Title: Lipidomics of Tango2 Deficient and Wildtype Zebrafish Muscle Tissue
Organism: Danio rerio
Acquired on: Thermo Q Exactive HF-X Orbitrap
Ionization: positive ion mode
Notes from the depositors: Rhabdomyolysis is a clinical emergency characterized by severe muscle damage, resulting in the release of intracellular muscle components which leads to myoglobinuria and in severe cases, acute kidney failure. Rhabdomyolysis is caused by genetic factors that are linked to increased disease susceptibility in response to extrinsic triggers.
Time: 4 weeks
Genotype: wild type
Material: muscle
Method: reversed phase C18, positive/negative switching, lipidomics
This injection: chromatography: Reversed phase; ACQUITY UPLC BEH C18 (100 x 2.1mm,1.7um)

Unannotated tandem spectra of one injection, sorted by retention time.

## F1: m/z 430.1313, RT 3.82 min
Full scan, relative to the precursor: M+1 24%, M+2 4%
m/z | Abund
--- | ---
97.011 | 1000
430.131 | 56

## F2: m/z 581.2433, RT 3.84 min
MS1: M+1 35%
m/z | Abund
--- | ---
57.071 | 236
83.050 | 152
147.117 | 178
239.047 | 157
337.024 | 805
393.087 | 465
413.055 | 59
469.118 | 367
525.181 | 1000
581.243 | 900

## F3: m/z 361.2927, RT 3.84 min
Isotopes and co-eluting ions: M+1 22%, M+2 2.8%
m/z | Abund
--- | ---
60.920 | 5
63.042 | 7
81.053 | 14
99.063 | 45
120.102 | 6
287.256 | 60
343.281 | 6
361.293 | 1000

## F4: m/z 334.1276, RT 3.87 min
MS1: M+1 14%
m/z | Abund
--- | ---
294.115 | 1000
314.121 | 802
334.127 | 425

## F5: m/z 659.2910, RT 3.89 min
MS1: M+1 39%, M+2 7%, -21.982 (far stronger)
m/z | Abund
--- | ---
60.921 | 19
69.071 | 7
79.929 | 6
89.060 | 17
95.086 | 8
124.013 | 6
133.086 | 10
134.983 | 7
184.074 | 14
265.096 | 7
306.954 | 6
307.308 | 6
314.339 | 6
332.920 | 7
373.340 | 8
659.288 | 1000

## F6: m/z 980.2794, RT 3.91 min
m/z | Abund
--- | ---
73.047 | 336
91.058 | 427
104.107 | 45
149.045 | 204
167.056 | 453
184.074 | 46
221.085 | 198
225.043 | 394
227.022 | 49
239.095 | 609
281.052 | 109
285.010 | 251
299.062 | 1000
301.686 | 46
341.018 | 115
344.977 | 162
355.070 | 490
359.029 | 829
415.037 | 207
418.995 | 94
429.089 | 219
705.650 | 47

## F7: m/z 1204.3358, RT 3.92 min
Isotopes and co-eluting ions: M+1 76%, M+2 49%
m/z | Abund
--- | ---
91.058 | 323
149.045 | 276
167.056 | 502
217.912 | 138
221.085 | 241
225.043 | 602
226.043 | 125
239.095 | 708
240.096 | 200
285.010 | 324
286.010 | 122
299.062 | 1000
300.063 | 329
301.062 | 204
344.978 | 148
355.071 | 540
356.070 | 162
357.066 | 168
359.029 | 777
360.029 | 205
361.027 | 216
429.089 | 161

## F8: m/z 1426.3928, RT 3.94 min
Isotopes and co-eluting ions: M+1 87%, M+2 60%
m/z | Abund
--- | ---
149.045 | 277
167.056 | 581
221.085 | 370
225.043 | 685
226.043 | 103
239.095 | 930
240.096 | 175
281.051 | 128
285.010 | 257
299.062 | 1000
300.063 | 276
301.059 | 121
344.976 | 161
355.070 | 489
356.070 | 170
359.029 | 660
360.029 | 209
361.026 | 133
415.036 | 127
418.995 | 110
429.091 | 158
708.893 | 131

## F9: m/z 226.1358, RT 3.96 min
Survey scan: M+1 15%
m/z | Abund
--- | ---
151.088 | 7
184.074 | 7
184.089 | 5
208.125 | 9
226.136 | 1000

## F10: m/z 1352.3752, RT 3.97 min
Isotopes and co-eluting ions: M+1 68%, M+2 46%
m/z | Abund
--- | ---
104.108 | 140
149.045 | 275
167.056 | 654
221.084 | 266
225.043 | 701
226.045 | 146
239.095 | 996
240.096 | 219
281.053 | 163
285.010 | 326
299.062 | 1000
300.062 | 296
301.060 | 143
355.070 | 589
356.072 | 257
357.070 | 143
359.029 | 722
360.030 | 251
361.027 | 187
415.039 | 144
429.091 | 179
707.352 | 133

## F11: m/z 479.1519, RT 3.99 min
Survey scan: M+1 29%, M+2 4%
m/z | Abund
--- | ---
97.011 | 1000
479.152 | 72

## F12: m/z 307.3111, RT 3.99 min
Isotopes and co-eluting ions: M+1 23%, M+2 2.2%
m/z | Abund
--- | ---
285.010 | 5
307.311 | 1000

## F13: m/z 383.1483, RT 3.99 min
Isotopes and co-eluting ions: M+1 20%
m/z | Abund
--- | ---
343.136 | 287
363.142 | 150
383.148 | 1000

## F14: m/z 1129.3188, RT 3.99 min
m/z | Abund
--- | ---
91.058 | 370
149.045 | 303
167.056 | 583
215.783 | 167
215.809 | 120
221.084 | 321
225.043 | 625
226.044 | 125
239.095 | 930
240.096 | 214
281.051 | 133
285.010 | 403
299.062 | 1000
300.063 | 320
344.978 | 117
355.071 | 728
356.071 | 366
359.029 | 864
360.030 | 305
415.038 | 136
429.091 | 223
430.093 | 154

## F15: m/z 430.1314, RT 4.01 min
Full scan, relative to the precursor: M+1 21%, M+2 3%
m/z | Abund
--- | ---
97.011 | 1000
430.131 | 66

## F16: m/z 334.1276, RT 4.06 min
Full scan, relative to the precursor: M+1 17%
m/z | Abund
--- | ---
294.115 | 1000
314.121 | 733
334.127 | 347

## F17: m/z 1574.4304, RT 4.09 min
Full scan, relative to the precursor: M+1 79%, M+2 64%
m/z | Abund
--- | ---
149.045 | 196
167.056 | 560
216.114 | 266
216.142 | 258
221.084 | 311
225.043 | 748
226.044 | 158
239.096 | 1000
240.098 | 144
281.053 | 138
285.008 | 301
299.062 | 958
300.062 | 251
301.059 | 125
344.977 | 168
355.070 | 607
356.072 | 165
359.029 | 657
360.030 | 179
415.038 | 151
418.992 | 115
429.087 | 154

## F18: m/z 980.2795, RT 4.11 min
m/z | Abund
--- | ---
73.048 | 325
91.058 | 399
149.045 | 232
167.056 | 450
184.073 | 67
221.084 | 201
225.043 | 394
227.023 | 46
239.095 | 626
281.052 | 164
285.009 | 257
299.062 | 1000
341.019 | 80
344.977 | 156
355.070 | 473
359.029 | 868
415.038 | 223
418.996 | 73
429.090 | 180

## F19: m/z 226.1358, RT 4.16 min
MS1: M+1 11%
m/z | Abund
--- | ---
151.089 | 7
208.124 | 8
226.136 | 1000

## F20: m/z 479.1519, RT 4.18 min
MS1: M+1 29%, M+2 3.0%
m/z | Abund
--- | ---
97.011 | 1000
479.152 | 67

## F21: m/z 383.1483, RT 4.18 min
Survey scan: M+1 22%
m/z | Abund
--- | ---
210.089 | 12
343.136 | 270
363.142 | 138
383.148 | 1000

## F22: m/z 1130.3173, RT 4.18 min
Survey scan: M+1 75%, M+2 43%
m/z | Abund
--- | ---
91.058 | 521
149.045 | 322
167.056 | 593
215.790 | 261
221.085 | 282
225.043 | 648
226.044 | 145
239.095 | 895
240.096 | 190
281.050 | 132
285.010 | 357
299.062 | 1000
300.062 | 302
301.060 | 226
344.976 | 143
355.070 | 723
356.071 | 293
357.068 | 267
359.029 | 822
360.029 | 312
361.027 | 257
429.090 | 174

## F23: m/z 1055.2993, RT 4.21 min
m/z | Abund
--- | ---
73.048 | 454
91.058 | 380
149.045 | 297
167.056 | 465
221.085 | 243
225.043 | 439
226.043 | 93
239.095 | 742
240.096 | 186
281.051 | 123
285.010 | 297
286.010 | 98
299.062 | 1000
300.062 | 307
344.976 | 142
355.070 | 665
356.071 | 352
359.029 | 520
360.030 | 234
415.038 | 171
416.039 | 104
429.092 | 114

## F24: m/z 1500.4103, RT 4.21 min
m/z | Abund
--- | ---
149.045 | 281
167.056 | 512
221.085 | 310
225.043 | 729
227.021 | 102
239.095 | 1000
240.097 | 233
281.052 | 108
285.010 | 323
299.062 | 935
300.063 | 216
301.060 | 127
301.684 | 192
344.977 | 146
355.071 | 524
356.071 | 192
357.067 | 103
359.029 | 661
360.028 | 224
361.026 | 182
429.090 | 135
709.895 | 147

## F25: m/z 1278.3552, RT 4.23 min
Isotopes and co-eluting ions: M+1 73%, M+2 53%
m/z | Abund
--- | ---
91.058 | 199
149.045 | 242
167.056 | 534
221.085 | 235
225.043 | 553
226.044 | 116
239.095 | 929
240.097 | 223
281.053 | 161
285.010 | 284
299.062 | 1000
300.064 | 275
344.977 | 134
355.071 | 659
356.072 | 195
357.067 | 143
359.029 | 552
360.032 | 225
361.028 | 171
415.040 | 121
429.089 | 178
712.299 | 188

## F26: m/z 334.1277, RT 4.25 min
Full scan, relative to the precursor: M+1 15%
m/z | Abund
--- | ---
294.115 | 1000
314.121 | 780
334.128 | 380

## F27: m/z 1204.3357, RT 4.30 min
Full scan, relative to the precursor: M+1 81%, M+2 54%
m/z | Abund
--- | ---
91.058 | 380
149.045 | 295
167.056 | 616
221.085 | 286
225.043 | 508
226.044 | 149
239.095 | 831
240.096 | 204
241.093 | 156
285.010 | 322
299.062 | 1000
300.063 | 331
301.060 | 188
344.978 | 133
355.070 | 536
356.070 | 220
357.068 | 166
359.029 | 702
360.029 | 283
361.027 | 227
415.039 | 148
429.091 | 180

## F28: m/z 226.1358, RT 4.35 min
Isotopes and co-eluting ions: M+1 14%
m/z | Abund
--- | ---
151.088 | 5
184.074 | 8
208.125 | 7
226.136 | 1000

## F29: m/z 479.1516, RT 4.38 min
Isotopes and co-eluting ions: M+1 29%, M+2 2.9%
m/z | Abund
--- | ---
97.011 | 1000
479.152 | 76

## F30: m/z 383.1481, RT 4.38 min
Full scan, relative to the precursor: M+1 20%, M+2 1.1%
m/z | Abund
--- | ---
210.090 | 13
343.136 | 276
363.142 | 146
383.148 | 1000

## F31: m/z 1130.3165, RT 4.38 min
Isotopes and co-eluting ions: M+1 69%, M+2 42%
m/z | Abund
--- | ---
91.058 | 490
149.045 | 406
167.056 | 571
221.085 | 317
225.043 | 640
226.043 | 150
239.095 | 966
240.096 | 249
241.093 | 146
281.052 | 155
285.010 | 423
299.062 | 1000
300.063 | 290
301.060 | 266
355.070 | 833
356.071 | 334
357.068 | 267
359.029 | 836
360.029 | 291
361.027 | 293
415.038 | 165
429.089 | 204

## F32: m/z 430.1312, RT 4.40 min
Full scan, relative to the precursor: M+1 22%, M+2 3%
m/z | Abund
--- | ---
85.029 | 69
97.011 | 1000
311.295 | 43
430.131 | 57

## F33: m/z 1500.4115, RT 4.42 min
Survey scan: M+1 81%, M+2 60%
m/z | Abund
--- | ---
149.045 | 316
167.056 | 513
221.085 | 323
225.043 | 619
226.044 | 139
227.023 | 95
239.095 | 985
240.096 | 162
281.053 | 143
285.010 | 262
299.062 | 1000
300.064 | 264
301.061 | 143
301.681 | 109
341.019 | 92
344.981 | 118
355.069 | 598
356.070 | 207
359.029 | 605
360.030 | 208
415.036 | 183
429.088 | 97

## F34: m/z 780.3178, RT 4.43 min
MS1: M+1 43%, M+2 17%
m/z | Abund
--- | ---
60.056 | 93
60.920 | 47
135.081 | 1000
161.060 | 67
184.074 | 314
211.112 | 129
251.143 | 594
255.102 | 902
295.133 | 978
461.248 | 43
505.234 | 51
509.196 | 311
549.226 | 249
585.224 | 79
625.259 | 80
719.299 | 78
763.286 | 87

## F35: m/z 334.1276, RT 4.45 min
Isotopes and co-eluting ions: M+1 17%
m/z | Abund
--- | ---
294.115 | 1000
314.121 | 735
334.128 | 366

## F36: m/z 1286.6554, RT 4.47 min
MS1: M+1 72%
m/z | Abund
--- | ---
104.107 | 343
184.074 | 1000
506.362 | 76
524.372 | 327

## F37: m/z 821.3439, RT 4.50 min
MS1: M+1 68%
m/z | Abund
--- | ---
59.061 | 1000
184.074 | 345

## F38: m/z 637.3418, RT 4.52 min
m/z | Abund
--- | ---
57.071 | 146
83.050 | 48
147.117 | 95
165.031 | 305
229.099 | 42
239.048 | 49
241.063 | 84
297.126 | 150
337.024 | 333
353.188 | 572
393.086 | 303
469.116 | 126
525.178 | 484
581.244 | 1000
637.338 | 369

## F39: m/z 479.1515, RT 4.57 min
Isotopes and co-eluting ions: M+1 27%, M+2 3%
m/z | Abund
--- | ---
97.011 | 1000
479.152 | 74

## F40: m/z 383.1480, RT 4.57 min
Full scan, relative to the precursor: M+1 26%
m/z | Abund
--- | ---
210.090 | 16
343.136 | 319
363.142 | 151
383.148 | 1000

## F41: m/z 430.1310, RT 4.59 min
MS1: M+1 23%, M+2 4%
m/z | Abund
--- | ---
97.011 | 1000
430.131 | 56

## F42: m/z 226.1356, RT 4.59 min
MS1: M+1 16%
m/z | Abund
--- | ---
81.071 | 8
95.086 | 7
107.086 | 6
151.088 | 7
173.132 | 7
180.176 | 5
184.073 | 8
184.089 | 5
208.124 | 7
218.809 | 5
226.136 | 1000

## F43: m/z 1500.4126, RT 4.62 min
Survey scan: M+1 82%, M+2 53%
m/z | Abund
--- | ---
104.107 | 139
149.045 | 270
167.056 | 532
221.084 | 319
225.043 | 795
226.044 | 104
239.095 | 978
240.095 | 226
281.051 | 108
285.010 | 314
299.062 | 1000
300.063 | 296
301.059 | 129
301.629 | 149
344.979 | 159
355.070 | 576
356.072 | 172
359.028 | 624
360.030 | 210
361.026 | 121
415.036 | 173
429.088 | 192

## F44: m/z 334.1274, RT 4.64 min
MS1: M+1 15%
m/z | Abund
--- | ---
294.115 | 1000
314.121 | 735
334.128 | 340

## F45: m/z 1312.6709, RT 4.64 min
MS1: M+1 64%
m/z | Abund
--- | ---
104.107 | 542
184.074 | 1000
532.377 | 99
550.388 | 423

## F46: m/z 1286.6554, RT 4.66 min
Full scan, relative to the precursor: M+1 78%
m/z | Abund
--- | ---
104.108 | 715
184.074 | 1000
506.361 | 163
524.372 | 704

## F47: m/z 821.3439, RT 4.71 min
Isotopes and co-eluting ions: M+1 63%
m/z | Abund
--- | ---
59.061 | 1000
184.074 | 225

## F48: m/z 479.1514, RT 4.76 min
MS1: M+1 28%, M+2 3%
m/z | Abund
--- | ---
97.011 | 1000
479.152 | 78

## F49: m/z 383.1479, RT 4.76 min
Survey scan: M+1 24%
m/z | Abund
--- | ---
81.071 | 12
343.136 | 298
363.142 | 143
383.148 | 1000

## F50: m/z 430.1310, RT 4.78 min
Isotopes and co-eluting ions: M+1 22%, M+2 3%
m/z | Abund
--- | ---
97.011 | 1000
430.131 | 58

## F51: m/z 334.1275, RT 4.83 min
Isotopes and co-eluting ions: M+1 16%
m/z | Abund
--- | ---
294.115 | 1000
314.121 | 718
334.128 | 349

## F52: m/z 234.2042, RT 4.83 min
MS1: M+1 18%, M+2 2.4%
m/z | Abund
--- | ---
73.029 | 10
188.092 | 6
215.947 | 7
234.204 | 1000

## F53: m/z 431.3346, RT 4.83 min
m/z | Abund
--- | ---
97.011 | 965
98.015 | 261
99.007 | 116
215.951 | 44
357.298 | 180
431.335 | 1000

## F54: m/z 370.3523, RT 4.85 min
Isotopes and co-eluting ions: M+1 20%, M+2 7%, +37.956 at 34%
m/z | Abund
--- | ---
63.042 | 6
81.053 | 7
91.058 | 6
99.063 | 25
218.825 | 6
268.264 | 24
285.010 | 6
296.315 | 28
346.974 | 5
352.344 | 12
370.352 | 1000

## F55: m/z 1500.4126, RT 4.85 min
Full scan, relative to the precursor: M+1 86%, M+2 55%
m/z | Abund
--- | ---
149.045 | 289
167.056 | 495
221.084 | 303
225.043 | 763
226.044 | 104
239.095 | 985
240.095 | 226
281.052 | 142
285.010 | 342
299.062 | 1000
300.063 | 330
301.061 | 130
344.976 | 164
355.070 | 482
356.072 | 217
357.066 | 120
359.029 | 590
360.029 | 242
415.038 | 135
418.994 | 149
429.088 | 115
709.271 | 112

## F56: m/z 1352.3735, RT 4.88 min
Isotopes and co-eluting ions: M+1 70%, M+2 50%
m/z | Abund
--- | ---
149.045 | 260
167.056 | 614
221.085 | 300
225.043 | 792
239.095 | 954
240.096 | 188
281.053 | 121
285.009 | 363
299.062 | 1000
300.061 | 209
301.061 | 137
344.977 | 160
355.070 | 621
356.071 | 273
357.068 | 168
359.028 | 595
360.030 | 181
361.029 | 178
415.036 | 174
418.995 | 138
429.090 | 120
707.248 | 121

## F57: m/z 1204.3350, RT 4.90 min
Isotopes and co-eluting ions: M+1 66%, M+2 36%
m/z | Abund
--- | ---
91.058 | 352
149.046 | 286
167.056 | 600
221.085 | 326
225.043 | 618
239.095 | 971
240.095 | 241
281.052 | 121
285.010 | 335
299.062 | 1000
300.063 | 338
301.059 | 215
344.978 | 142
355.070 | 572
356.071 | 229
357.067 | 143
359.029 | 694
360.029 | 246
361.029 | 202
415.037 | 121
429.088 | 174
1187.339 | 279

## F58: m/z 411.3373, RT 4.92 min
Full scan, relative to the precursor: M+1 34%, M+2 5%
m/z | Abund
--- | ---
370.353 | 8
411.337 | 1000

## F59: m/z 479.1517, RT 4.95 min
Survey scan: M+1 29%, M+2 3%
m/z | Abund
--- | ---
97.011 | 1000
479.152 | 80

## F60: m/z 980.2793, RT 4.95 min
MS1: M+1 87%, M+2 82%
m/z | Abund
--- | ---
73.048 | 324
91.058 | 417
149.045 | 208
167.056 | 456
184.074 | 83
221.085 | 167
225.043 | 392
227.022 | 46
239.095 | 674
281.052 | 114
285.010 | 221
299.062 | 1000
301.681 | 82
341.019 | 104
344.978 | 146
355.070 | 472
359.029 | 803
415.037 | 241
418.995 | 74
429.090 | 199

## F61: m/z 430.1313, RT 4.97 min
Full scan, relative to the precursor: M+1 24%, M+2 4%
m/z | Abund
--- | ---
97.011 | 1000
430.132 | 61

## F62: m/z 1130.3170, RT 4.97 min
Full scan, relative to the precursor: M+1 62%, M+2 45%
m/z | Abund
--- | ---
91.058 | 420
149.045 | 345
167.056 | 560
221.085 | 327
225.043 | 611
226.044 | 141
239.095 | 914
240.096 | 233
281.051 | 147
285.010 | 346
299.062 | 1000
300.063 | 276
301.060 | 192
355.071 | 701
356.070 | 305
357.069 | 228
359.029 | 721
360.029 | 332
361.027 | 296
415.036 | 131
429.088 | 182
430.090 | 132

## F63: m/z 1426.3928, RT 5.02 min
m/z | Abund
--- | ---
149.045 | 299
167.056 | 541
221.085 | 372
225.043 | 709
226.045 | 133
227.022 | 97
239.095 | 996
240.096 | 204
281.052 | 148
285.009 | 242
299.062 | 1000
300.063 | 278
301.061 | 134
344.979 | 165
355.070 | 554
356.070 | 231
359.029 | 680
360.031 | 251
361.026 | 159
415.037 | 109
418.996 | 110
429.089 | 153
